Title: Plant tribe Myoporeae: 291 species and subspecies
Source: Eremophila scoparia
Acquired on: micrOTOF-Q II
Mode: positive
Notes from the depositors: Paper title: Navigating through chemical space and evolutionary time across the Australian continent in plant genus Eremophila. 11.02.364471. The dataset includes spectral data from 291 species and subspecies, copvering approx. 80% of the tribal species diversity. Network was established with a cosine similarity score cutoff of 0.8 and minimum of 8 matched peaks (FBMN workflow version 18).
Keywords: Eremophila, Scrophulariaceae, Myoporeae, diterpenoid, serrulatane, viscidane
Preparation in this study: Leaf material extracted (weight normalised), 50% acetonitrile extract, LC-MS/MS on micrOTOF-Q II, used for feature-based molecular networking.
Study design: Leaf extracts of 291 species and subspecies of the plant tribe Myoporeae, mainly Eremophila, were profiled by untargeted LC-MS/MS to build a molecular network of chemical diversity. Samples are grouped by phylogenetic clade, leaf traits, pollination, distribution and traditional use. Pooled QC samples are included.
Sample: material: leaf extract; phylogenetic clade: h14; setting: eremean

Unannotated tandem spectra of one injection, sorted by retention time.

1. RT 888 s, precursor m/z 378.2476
n	m/e	I
1	284.2104	148
2	283.2039	1000
3	241.1547	136
4	227.1447	515
5	215.1481	141
6	214.1282	151
7	213.1818	66
8	213.1266	696
9	201.1274	347
10	199.1144	276
11	187.1209	161
12	185.0968	214
13	175.1118	277
14	174.0997	186
15	173.0964	816
16	171.0792	294
17	161.0970	344
18	160.0862	77
19	159.0800	299
20	147.0835	93
21	123.1151	115
22	121.0599	72
23	111.1170	64
24	109.1050	106
25	95.0841	134
26	83.0849	72
27	70.0724	67
28	69.0678	177

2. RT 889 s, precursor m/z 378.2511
n	m/e	I
1	376.2668	139
2	284.2077	333
3	283.2063	921
4	241.1660	86
5	228.1464	116
6	227.1403	355
7	215.1419	83
8	214.1387	79
9	213.1280	865
10	201.1288	435
11	200.1168	226
12	199.1105	514
13	187.1140	173
14	185.0984	282
15	176.1203	79
16	175.1088	262
17	174.0977	173
18	173.0974	1000
19	171.0821	284
20	161.0965	558
21	159.0804	465
22	147.0788	158
23	123.1167	124
24	110.1009	145
25	109.0999	226
26	95.0826	132
27	81.0699	178
28	69.0696	225

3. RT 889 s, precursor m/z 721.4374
n	m/e	I
1	392.2123	70
2	362.2442	178
3	361.2402	477
4	344.2301	228
5	343.2289	597
6	331.0714	56
7	329.2219	86
8	312.2949	72
9	311.1956	52
10	311.1531	93
11	302.2260	116
12	301.2214	449
13	295.1660	93
14	284.2091	241
15	283.2052	1000
16	241.1999	54
17	228.1661	84
18	227.1421	123
19	213.1285	51
20	202.1342	54
21	175.1258	65
22	173.1633	67
23	173.1007	132
24	161.0944	113
25	109.1010	74

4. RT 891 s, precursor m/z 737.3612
n	m/e	I
1	392.2115	111
2	391.2176	362
3	374.2080	197
4	373.2020	1000
5	355.3246	57
6	355.1945	87
7	349.1958	299
8	332.1938	119
9	331.2566	116
10	331.1891	598
11	330.1696	50
12	329.1707	125
13	313.1789	198
14	312.1734	60
15	311.1633	520
16	301.2294	64
17	295.1651	86
18	283.1634	49
19	111.1297	51
20	61.9961	57

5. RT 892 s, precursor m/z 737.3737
n	m/e	I
1	702.3481	46
2	701.3445	43
3	392.2172	74
4	391.3734	61
5	391.2079	462
6	374.2117	88
7	373.1992	683
8	355.1875	103
9	350.2074	50
10	349.2028	415
11	347.1703	65
12	332.1865	109
13	331.1914	1000
14	330.1801	51
15	329.1751	257
16	314.1784	57
17	313.1780	266
18	312.1712	135
19	311.1661	510
20	295.1684	149
21	283.1590	41
22	275.1324	52
23	271.1262	63
24	269.2006	47
25	257.2424	41
26	257.1254	50
27	203.0697	41
28	109.1003	79

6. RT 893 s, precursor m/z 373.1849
n	m/e	I
1	317.1405	84
2	313.1765	37
3	295.1670	42
4	258.1198	159
5	257.1175	1000
6	240.1083	38
7	239.1077	231
8	215.0687	65
9	213.1281	311
10	171.0785	81
11	157.0647	45

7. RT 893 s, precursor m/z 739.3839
n	m/e	I
1	393.2075	48
2	392.2164	102
3	391.2112	285
4	374.2086	119
5	373.2036	317
6	350.2024	67
7	349.2003	350
8	333.1873	37
9	332.1908	206
10	331.1904	1000
11	329.1642	81
12	315.1875	33
13	314.1857	70
14	313.1776	195
15	312.1677	81
16	311.1682	191
17	296.2635	33
18	295.1688	69
19	257.1205	41
20	225.1266	31
21	205.0850	33
22	203.0742	41
23	185.0839	30

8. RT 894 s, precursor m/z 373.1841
n	m/e	I
1	317.1370	86
2	313.1799	31
3	295.1668	42
4	271.1332	70
5	258.1204	157
6	257.1164	1000
7	240.1061	37
8	239.1061	228
9	215.0676	57
10	214.1277	49
11	213.1293	289
12	171.0815	52

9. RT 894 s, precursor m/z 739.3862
n	m/e	I
1	642.3134	31
2	393.2172	41
3	392.2179	42
4	391.2095	147
5	375.2075	42
6	374.1995	96
7	373.2015	203
8	355.1884	38
9	350.2021	121
10	349.2007	426
11	333.1964	33
12	332.1974	242
13	331.1901	1000
14	329.1485	31
15	314.1829	58
16	313.1796	204
17	312.1627	57
18	311.1599	100
19	295.1689	53
20	271.1298	32
21	257.1110	40

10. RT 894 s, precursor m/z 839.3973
n	m/e	I
1	823.4083	154
2	822.5989	48
3	822.4158	396
4	821.4064	1000
5	804.4015	49
6	803.3951	48
7	761.3977	77
8	743.4179	47
9	683.3493	57
10	434.2317	40
11	433.1996	59
12	408.2041	64
13	407.2054	322
14	390.1925	126
15	389.1937	484
16	371.1846	48
17	357.1682	42
18	355.1996	50
19	353.1686	39
20	347.2725	39
21	333.1861	41
22	329.1676	77
23	315.1238	191
24	313.1719	117
25	311.1655	130
26	295.1874	57
27	273.1157	68
28	95.0826	78

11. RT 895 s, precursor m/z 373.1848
n	m/e	I
1	317.1471	109
2	313.1766	51
3	295.1706	50
4	271.1405	33
5	259.1202	30
6	258.1215	158
7	257.1164	1000
8	243.1022	35
9	240.1210	50
10	239.1060	222
11	215.0713	68
12	213.1273	285
13	201.0545	38
14	198.1049	35
15	171.0807	32
16	157.0694	31
17	109.0998	48

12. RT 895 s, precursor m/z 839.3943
n	m/e	I
1	823.4413	104
2	822.5242	268
3	822.4113	524
4	821.4079	1000
5	803.4000	81
6	761.3699	108
7	449.2195	64
8	434.2131	62
9	433.2255	121
10	431.2029	70
11	415.2177	109
12	408.1954	84
13	407.2015	266
14	391.1609	56
15	390.1996	99
16	389.1946	559
17	373.2050	62
18	371.1800	186
19	355.1860	74
20	333.1287	109
21	330.1786	90
22	329.1730	117
23	315.1228	86
24	313.1783	144
25	311.1580	224
26	295.1745	135
27	273.1135	132
28	255.1081	78
